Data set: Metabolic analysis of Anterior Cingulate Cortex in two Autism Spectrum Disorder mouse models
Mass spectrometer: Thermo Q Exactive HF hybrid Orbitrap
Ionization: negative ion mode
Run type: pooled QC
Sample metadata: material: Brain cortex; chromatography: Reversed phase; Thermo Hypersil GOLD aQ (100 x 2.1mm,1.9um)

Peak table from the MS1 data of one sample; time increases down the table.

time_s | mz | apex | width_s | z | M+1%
934 | 398.214 | 8.5e4 | 4 | - | -
934 | 166.035 | 8.5e4 | 10 | - | -
934 | 167.019 | 2.3e5 | 95 | - | -
934 | 341.224 | 1.5e5 | 6 | - | -
934 | 349.243 | 1.3e5 | 5 | - | -
934 | 437.275 | 1.2e5 | 4 | - | -
934 | 204.124 | 1.1e5 | 8 | - | -
934 | 225.003 | 1.0e5 | 40 | - | -
934 | 456.255 | 8.7e4 | 7 | - | -
934 | 337.274 | 7.1e5 | 7 | 1 | 27
934 | 393.269 | 6.2e5 | 6 | - | -
934 | 460.226 | 3.1e5 | 6 | - | -
934 | 461.224 | 1.8e5 | 6 | - | -
934 | 105.018 | 1.7e5 | 4 | - | -
934 | 207.031 | 1.6e5 | 19 | - | -
934 | 407.284 | 1.4e5 | 6 | - | -
934 | 257.176 | 1.3e5 | 35 | - | -
934 | 284.049 | 1.2e5 | 4 | - | -
934 | 282.595 | 1.1e5 | 3 | - | -
934 | 153.004 | 9.9e4 | 21 | - | -
935 | 284.942 | 6.5e5 | 6 | - | -
935 | 403.306 | 5.7e5 | 9 | 1 | 26
935 | 381.262 | 5.2e5 | 6 | 1 | 21
935 | 459.228 | 3.5e5 | 6 | - | -
935 | 379.253 | 2.8e5 | 5 | - | -
935 | 349.273 | 1.5e5 | 5 | - | -
935 | 285.956 | 1.4e5 | 6 | - | -
935 | 416.285 | 1.3e5 | 7 | - | -
935 | 451.255 | 1.1e5 | 14 | - | -
935 | 237.023 | 9.8e4 | 77 | - | -
935 | 206.035 | 9.6e4 | 9 | - | -
935 | 432.230 | 9.3e4 | 6 | - | -
935 | 344.286 | 7.9e5 | 6 | - | -
935 | 281.602 | 4.9e5 | 6 | - | -
935 | 402.309 | 2.9e5 | 6 | - | -
935 | 329.271 | 2.8e5 | 5 | - | -
935 | 387.296 | 2.6e5 | 4 | - | -
935 | 417.281 | 1.7e5 | 5 | - | -
935 | 249.187 | 1.5e5 | 88 | - | -
935 | 451.292 | 1.1e5 | 5 | - | -
935 | 279.951 | 1.0e5 | 6 | - | -
935 | 229.026 | 8.8e4 | 7 | - | -
935 | 119.033 | 8.6e4 | 4 | - | -
935 | 351.252 | 1.8e5 | 6 | - | -
935 | 206.981 | 1.4e5 | 102 | - | -
935 | 437.199 | 1.3e5 | 4 | - | -
935 | 274.973 | 1.1e5 | 20 | - | -
935 | 347.289 | 9.2e4 | 5 | - | -
936 | 284.714 | 5.8e5 | 5 | - | -
936 | 366.271 | 3.6e5 | 6 | - | -
936 | 115.899 | 2.1e5 | 9 | - | -
936 | 394.271 | 1.6e5 | 6 | - | -
936 | 115.945 | 1.6e5 | 2 | - | -
936 | 134.993 | 1.6e5 | 95 | - | -
936 | 271.228 | 1.2e5 | 8 | - | -
936 | 299.259 | 1.0e5 | 10 | - | -
936 | 474.155 | 9.7e4 | 20 | - | -
936 | 398.214 | 8.5e4 | 2 | - | -
937 | 165.041 | 4.2e5 | 5 | - | -
937 | 223.029 | 2.9e5 | 12 | - | -
937 | 368.263 | 1.3e5 | 3 | - | -
937 | 297.047 | 1.2e5 | 4 | - | -
937 | 189.079 | 1.0e5 | 3 | - | -
937 | 195.031 | 9.4e4 | 39 | - | -
937 | 283.184 | 6.4e5 | 3 | 1 | 23
937 | 239.060 | 5.1e5 | 6 | - | -
937 | 383.190 | 4.7e5 | 5 | 1 | 28
937 | 328.237 | 8.6e4 | 3 | - | -
938 | 193.016 | 1.3e5 | 75 | - | -
939 | 230.939 | 1.3e5 | 15 | - | -
939 | 229.943 | 9.8e4 | 12 | - | -
940 | 367.359 | 3.6e5 | 9 | 1 | 30
940 | 115.898 | 1.8e5 | 11 | - | -
940 | 343.141 | 1.7e5 | 24 | - | -
940 | 308.041 | 8.4e4 | 14 | - | -
941 | 309.259 | 1.9e5 | 3 | - | -
941 | 309.264 | 1.1e5 | 2 | - | -
941 | 163.841 | 1.9e5 | 16 | - | -
942 | 311.296 | 1.9e5 | 6 | 1 | 32
942 | 165.838 | 1.8e5 | 12 | - | -
942 | 304.053 | 1.1e5 | 26 | - | -
942 | 407.279 | 9.5e4 | 6 | - | -
943 | 415.305 | 3.1e5 | 5 | 1 | 26
943 | 371.298 | 1.8e5 | 5 | 1 | 23
943 | 414.309 | 1.7e5 | 5 | - | -
943 | 409.206 | 2.5e5 | 5 | 1 | 30
943 | 391.284 | 1.9e5 | 6 | 1 | 30
943 | 310.383 | 9.4e4 | 3 | - | -
943 | 115.945 | 1.4e5 | 6 | - | -
943 | 243.958 | 1.1e5 | 15 | - | -
943 | 363.289 | 1.0e5 | 6 | - | -
945 | 208.922 | 1.0e5 | 28 | - | -
945 | 427.323 | 1.9e5 | 7 | - | -
945 | 217.854 | 9.0e4 | 12 | - | -
945 | 255.228 | 8.6e4 | 2 | - | -
948 | 174.935 | 1.4e5 | 72 | - | -
948 | 115.943 | 1.7e5 | 3 | - | -
948 | 267.270 | 1.3e5 | 4 | 1 | 19
949 | 401.328 | 3.4e5 | 4 | 1 | 19
950 | 381.317 | 9.5e4 | 5 | 1 | 36
